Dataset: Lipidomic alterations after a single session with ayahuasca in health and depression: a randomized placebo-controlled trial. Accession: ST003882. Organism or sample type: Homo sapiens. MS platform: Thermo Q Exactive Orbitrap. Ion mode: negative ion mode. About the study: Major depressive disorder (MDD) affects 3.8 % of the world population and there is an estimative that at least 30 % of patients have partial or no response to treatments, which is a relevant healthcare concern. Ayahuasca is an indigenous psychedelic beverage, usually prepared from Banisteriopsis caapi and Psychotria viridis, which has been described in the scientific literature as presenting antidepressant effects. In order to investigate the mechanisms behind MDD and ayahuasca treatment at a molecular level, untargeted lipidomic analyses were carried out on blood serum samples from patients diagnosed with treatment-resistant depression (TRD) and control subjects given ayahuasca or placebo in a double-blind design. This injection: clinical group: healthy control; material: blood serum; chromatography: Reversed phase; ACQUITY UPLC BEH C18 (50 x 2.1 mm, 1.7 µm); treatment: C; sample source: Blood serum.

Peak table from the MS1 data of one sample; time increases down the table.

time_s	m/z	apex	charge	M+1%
359	356.9770	9.3e4	-	-
359	231.0873	8.8e4	-	-
359	523.0202	8.2e4	-	-
361	257.2396	9.2e4	-	-
361	157.0505	8.8e4	-	-
362	415.3069	1.9e5	-	-
362	423.3844	1.1e5	-	-
362	591.2798	8.9e4	-	-
362	209.0044	8.2e4	-	-
362	522.2390	7.7e4	-	-
363	146.9719	1.0e5	-	-
365	140.9735	9.4e4	-	-
365	111.0201	8.8e4	-	-
365	190.8946	1.3e5	-	-
365	217.0906	1.2e5	-	-
367	480.3094	4.3e5	1	30
367	309.2799	2.9e5	1	22
367	375.2935	9.7e4	-	-
367	364.9281	9.1e4	-	-
367	169.0170	9.0e4	-	-
368	216.9191	1.5e5	-	-
368	465.2726	1.3e5	-	-
368	146.9598	1.3e5	-	-
368	406.9362	1.0e5	-	-
369	125.9001	1.1e5	-	-
369	230.0281	7.8e4	-	-
371	157.9941	7.9e4	-	-
372	142.9097	8.2e4	-	-
373	141.0113	2.6e5	-	-
373	604.3622	2.3e5	1	41
373	259.1189	8.0e4	-	-
373	387.2027	8.9e4	-	-
374	216.9157	1.1e5	-	-
374	336.8939	1.1e5	-	-
374	357.1920	7.6e4	-	-
376	197.9631	1.6e5	-	-
376	407.2654	1.0e5	-	-
376	361.0121	9.6e4	-	-
376	391.3158	8.1e4	-	-
378	242.1762	1.6e5	-	-
379	149.0607	9.7e4	-	-
379	225.1134	9.7e4	-	-
379	237.9506	8.5e4	-	-
379	167.0713	8.1e4	-	-
379	424.8564	8.1e4	-	-
379	541.3235	1.2e5	-	-
379	492.2467	1.0e5	-	-
379	418.3260	8.7e4	-	-
379	513.3026	8.4e4	-	-
379	286.9507	7.7e4	-	-
380	403.3064	4.5e5	1	20
380	141.0612	1.3e5	-	-
380	146.9720	1.2e5	-	-
380	389.0763	7.7e4	-	-
381	274.9620	8.5e4	-	-
381	369.3010	8.3e4	-	-
382	276.9431	8.6e4	-	-
382	285.1347	8.1e4	-	-
382	636.3492	1.5e5	-	-
382	140.9736	1.1e5	-	-
383	165.0409	8.5e4	-	-
383	129.0194	8.0e4	-	-
384	140.9129	1.2e5	-	-
384	415.2337	8.6e4	-	-
386	279.9181	1.5e5	-	-
390	148.9701	2.8e5	-	-
390	176.9810	1.0e5	-	-
390	839.5636	9.5e4	-	-
390	457.9983	8.8e4	-	-
390	369.3010	7.8e4	-	-
391	236.9530	1.2e5	-	-
392	301.0777	9.0e4	-	-
392	169.0170	7.7e4	-	-
392	387.2027	7.7e4	-	-
393	141.0113	2.4e5	-	-
393	204.0265	9.7e4	-	-
393	125.0432	8.3e4	-	-
393	433.2078	8.2e4	-	-
395	155.9469	3.6e5	-	-
395	465.2729	1.3e5	-	-
395	219.9991	7.8e4	-	-
396	580.3624	2.8e5	1	38
396	433.9553	1.1e5	-	-
396	490.8730	7.7e4	-	-
397	838.5604	1.8e5	-	-
397	217.0206	7.8e4	-	-
398	275.0264	9.4e4	-	-
398	146.9612	9.9e4	-	-
398	163.0400	9.7e4	-	-
399	393.9049	1.1e5	-	-
399	112.0016	8.9e4	-	-
399	230.0281	7.8e4	-	-
400	283.1915	9.6e4	-	-
400	127.0764	8.3e4	-	-
401	141.0123	2.0e5	-	-
401	474.8535	9.1e4	-	-
401	301.1293	8.6e4	-	-
401	348.8757	1.7e5	-	-
401	311.2955	1.4e5	-	-
401	378.0583	8.1e4	-	-
402	209.9690	4.5e5	-	-
402	213.1135	8.8e4	-	-
403	218.9633	7.6e4	-	-
404	408.8698	1.0e5	-	-
404	378.9851	9.2e4	-	-
405	146.9720	1.2e5	-	-
405	216.9159	1.2e5	-	-
405	347.8782	8.3e4	-	-
406	165.0408	7.8e4	-	-
407	289.9087	1.3e5	-	-
407	216.9888	1.2e5	-	-
407	125.9002	1.2e5	-	-
407	237.9505	8.8e4	-	-
408	123.0565	9.4e4	-	-
409	257.2397	7.6e4	-	-
410	259.1552	9.1e4	-	-
410	157.0505	9.0e4	-	-
410	125.0431	7.7e4	-	-
411	442.8666	1.0e5	-	-
411	356.9772	9.0e4	-	-
411	285.1346	8.2e4	-	-
413	794.5086	8.0e4	-	-
415	141.0117	2.3e5	-	-
415	375.1662	8.4e4	-	-
416	221.9994	7.7e4	-	-
417	327.1808	9.1e4	-	-
417	145.0870	7.6e4	-	-
418	290.9060	8.2e4	-	-
418	125.9001	1.0e5	-	-
418	172.1061	8.2e4	-	-
418	149.0608	8.1e4	-	-
418	226.1448	8.0e4	-	-
419	315.9274	2.7e5	-	-
420	141.0243	1.2e5	-	-
420	139.0232	8.6e4	-	-
420	654.8084	7.8e4	-	-
420	149.0095	7.7e4	-	-
421	712.3358	2.3e5	1	41
421	130.9922	1.5e5	-	-
421	275.0264	9.7e4	-	-
421	297.2800	1.9e5	-	-
421	140.9720	1.3e5	-	-
422	480.3100	3.1e5	1	30
422	141.0112	2.2e5	-	-
422	334.8967	2.1e5	-	-
422	352.9488	9.0e4	-	-
422	532.2988	8.5e4	-	-
423	718.3524	1.0e5	-	-
423	271.1190	1.0e5	-	-
423	229.0446	8.0e4	-	-
424	328.9589	2.8e5	-	-
424	141.0629	1.2e5	-	-
424	217.0898	1.1e5	-	-
424	116.0798	9.0e4	-	-
424	381.0331	8.6e4	-	-
424	355.9779	4.1e5	-	-
424	530.3016	2.5e5	1	30
424	372.8657	9.5e4	-	-
424	274.9621	7.9e4	-	-
424	113.0245	7.6e4	-	-
426	393.2779	4.8e5	1	24
426	403.3067	1.6e5	-	-
426	216.9185	1.3e5	-	-
426	223.7982	1.2e5	-	-
427	376.9439	7.8e4	-	-
427	253.1444	7.7e4	-	-
427	155.1078	7.7e4	-	-
430	230.0281	8.0e4	-	-
430	141.0115	2.1e5	-	-
430	183.0048	9.2e4	-	-
431	385.9705	1.3e5	-	-
431	136.8631	1.1e5	-	-
432	188.0353	1.3e5	-	-
432	662.3651	1.4e5	-	-
432	216.9889	1.1e5	-	-
432	186.1136	8.8e4	-	-
432	113.0609	8.4e4	-	-
433	141.0112	2.4e5	-	-
433	141.0609	1.3e5	-	-
433	221.8004	8.0e4	-	-
434	373.8976	1.8e5	-	-
434	364.9282	8.5e4	-	-
434	112.0016	8.4e4	-	-
434	457.9985	7.7e4	-	-
435	146.9720	1.2e5	-	-
436	146.9599	1.2e5	-	-
436	663.3683	9.1e4	-	-
437	566.3463	1.2e5	-	-
438	141.0115	2.3e5	-	-
438	365.8886	1.0e5	-	-
438	442.9796	8.2e4	-	-
438	125.9002	1.2e5	-	-
438	131.0614	8.5e4	-	-
439	490.8730	8.0e4	-	-
440	351.2208	7.9e4	-	-
441	149.0606	8.3e4	-	-
441	407.2825	8.2e4	-	-
441	216.9157	8.4e4	-	-
441	229.1079	8.3e4	-	-
442	372.8656	9.7e4	-	-
442	255.1240	7.7e4	-	-
443	234.9758	8.9e4	-	-
444	167.0715	8.6e4	-	-
444	141.0123	1.9e5	-	-
444	418.9132	8.7e4	-	-
444	431.2287	7.8e4	-	-
445	173.0454	1.2e5	-	-
445	118.0411	1.1e5	-	-
445	331.1763	8.9e4	-	-
445	673.4322	8.8e4	-	-
445	183.0330	7.7e4	-	-
446	252.9788	1.8e5	-	-
446	435.8611	8.4e4	-	-
446	491.2445	4.4e5	-	-
446	510.3286	1.4e5	-	-
446	431.0292	1.2e5	-	-
446	141.0626	1.2e5	-	-
446	620.2975	1.1e5	-	-
446	532.9817	9.1e4	-	-
446	276.9314	9.1e4	-	-
446	139.0070	8.9e4	-	-
446	301.1293	8.5e4	-	-
446	201.0205	8.3e4	-	-
447	591.2800	3.5e5	1	37
447	471.2816	3.3e5	-	-
447	496.3131	2.5e5	1	47
447	417.5516	1.6e5	-	-
447	282.9714	1.5e5	-	-
447	301.0107	9.3e4	-	-
447	283.1916	8.8e4	-	-
447	239.0953	8.6e4	-	-
447	183.0047	8.2e4	-	-
447	145.0870	8.1e4	-	-
448	618.2986	4.3e5	-	-
448	280.9741	3.6e5	-	-
448	417.0957	2.0e5	-	-
448	531.2839	1.6e5	-	-
448	445.2576	1.5e5	-	-
448	483.3097	1.2e5	-	-
448	227.1290	1.1e5	-	-
448	113.0609	1.0e5	-	-
448	452.0727	1.0e5	-	-
448	375.1663	8.9e4	-	-
448	412.9504	8.8e4	-	-
448	231.0873	7.6e4	-	-
449	132.8679	4.4e5	-	-
449	123.9020	3.7e5	-	-
449	513.3024	2.8e5	1	38
449	400.3065	1.1e5	-	-
449	104.3320	1.1e5	-	-
449	594.2791	1.1e5	-	-
449	430.9916	1.0e5	-	-
449	396.9828	9.8e4	-	-
449	185.0278	9.4e4	-	-
449	153.0920	9.3e4	-	-
449	508.3566	8.9e4	-	-
449	412.9810	8.8e4	-	-
449	227.0925	8.7e4	-	-
449	245.1030	8.7e4	-	-
449	140.9732	1.2e5	-	-
449	303.1450	8.9e4	-	-
449	100.9336	8.2e4	-	-
450	255.9489	1.0e5	-	-
450	216.9890	9.6e4	-	-
450	125.0432	9.3e4	-	-
450	269.0132	8.9e4	-	-
450	259.1188	8.9e4	-	-
450	111.0200	8.5e4	-	-
450	211.9314	7.8e4	-	-
450	139.0231	7.6e4	-	-
451	217.1081	9.8e4	-	-
451	186.1135	9.6e4	-	-
451	838.5608	8.0e4	-	-
452	442.9798	8.3e4	-	-
452	163.0401	9.8e4	-	-
452	217.0170	9.2e4	-	-
452	375.2025	8.0e4	-	-
453	140.9129	1.1e5	-	-
453	146.9718	9.9e4	-	-
453	234.9758	8.3e4	-	-
453	301.0775	8.2e4	-	-
453	224.0233	8.2e4	-	-
453	257.2396	7.6e4	-	-
454	476.9851	8.5e4	-	-
454	179.0714	8.1e4	-	-
455	140.9863	9.1e4	-	-
455	223.7983	8.4e4	-	-
455	197.9632	1.2e5	-	-
455	131.0615	7.9e4	-	-
456	146.9720	1.1e5	-	-
457	146.9598	1.1e5	-	-
458	141.0114	2.6e5	-	-
458	433.9555	9.3e4	-	-
458	141.0630	8.6e4	-	-
458	175.0975	9.8e4	-	-
458	218.9632	8.5e4	-	-
460	245.1031	8.0e4	-	-
461	346.8786	3.3e5	-	-
462	356.9769	9.0e4	-	-
462	233.9786	8.5e4	-	-
463	385.9706	1.3e5	-	-
463	442.8668	9.0e4	-	-
463	371.8683	1.3e5	-	-
463	407.2650	8.6e4	-	-
464	130.9922	1.2e5	-	-
464	805.4402	9.8e4	-	-
464	747.5658	8.5e4	-	-
464	319.0337	7.7e4	-	-
465	410.1624	7.7e4	-	-
466	186.1136	9.8e4	-	-
466	285.2074	8.5e4	-	-
466	365.8889	1.1e5	-	-
466	336.8939	1.0e5	-	-
468	149.0095	1.1e5	-	-
468	508.8131	8.8e4	-	-
469	469.8855	1.0e5	-	-
469	435.8610	8.4e4	-	-
469	580.3625	3.0e5	-	-
469	216.0043	9.9e4	-	-
469	352.9490	9.2e4	-	-
470	155.1078	8.6e4	-	-
470	183.0047	8.4e4	-	-
470	465.0381	7.9e4	-	-
471	237.9504	9.1e4	-	-
471	319.0337	9.1e4	-	-
471	314.8735	7.7e4	-	-
472	270.8987	1.1e5	-	-
472	327.2541	8.2e4	-	-
472	418.9133	8.0e4	-	-
472	234.9761	7.9e4	-	-
472	125.0431	7.7e4	-	-
473	141.0123	1.9e5	-	-
473	572.8052	1.2e5	-	-
473	271.1189	9.5e4	-	-
473	149.0607	9.4e4	-	-
473	599.2150	9.4e4	-	-
473	298.2470	8.4e4	-	-
474	345.1555	1.0e5	-	-
474	139.0230	9.0e4	-	-
474	581.3651	8.6e4	-	-
475	298.1566	1.1e5	-	-
475	399.2384	8.4e4	-	-
475	256.9462	7.8e4	-	-
477	408.8692	1.6e5	-	-
477	257.2397	1.3e5	-	-
477	301.0778	1.1e5	-	-
477	435.8604	8.8e4	-	-
477	381.0332	8.2e4	-	-
478	125.9000	1.2e5	-	-
478	465.5803	1.2e5	-	-
478	375.2027	9.9e4	-	-
478	255.1239	9.7e4	-	-
478	287.0445	8.9e4	-	-
478	111.0199	8.6e4	-	-
478	414.8868	2.5e5	-	-
478	661.5503	1.3e5	-	-
478	568.2262	1.1e5	-	-
478	625.2376	9.9e4	-	-
478	524.3341	9.4e4	-	-
479	339.3267	1.1e5	-	-
480	141.0244	1.2e5	-	-
480	113.0608	1.1e5	-	-
480	173.0455	1.0e5	-	-
480	410.1631	1.0e5	-	-
480	403.1971	9.3e4	-	-
481	137.0275	3.8e5	-	-
481	567.2246	2.8e5	-	-
481	141.0118	2.5e5	-	-
481	454.2918	1.6e5	-	-
481	465.2536	1.4e5	-	-
481	599.2147	1.2e5	-	-
481	485.2135	9.4e4	-	-
481	159.1026	9.3e4	-	-
481	275.0263	1.2e5	-	-
481	213.1134	1.0e5	-	-
481	217.0871	1.0e5	-	-
481	341.1964	9.1e4	-	-
481	434.9324	9.0e4	-	-
481	116.9286	8.7e4	-	-
481	363.2026	7.8e4	-	-
482	217.1082	8.4e4	-	-
483	569.2225	1.4e5	-	-
483	354.0140	1.1e5	-	-
483	597.2561	1.1e5	-	-
484	452.0737	1.3e5	-	-
484	327.2542	1.3e5	-	-
484	445.2677	1.2e5	-	-
484	142.0120	1.1e5	-	-
484	129.0194	1.1e5	-	-
484	149.0094	9.1e4	-	-
484	484.2643	8.4e4	-	-
484	389.1822	7.9e4	-	-
484	845.6123	3.0e5	-	-
484	141.0111	2.6e5	-	-
484	465.5743	2.2e5	-	-
484	245.1031	9.2e4	-	-
484	429.2119	8.4e4	-	-
485	112.0016	1.5e5	-	-
485	229.1444	1.4e5	-	-
485	118.0411	1.2e5	-	-
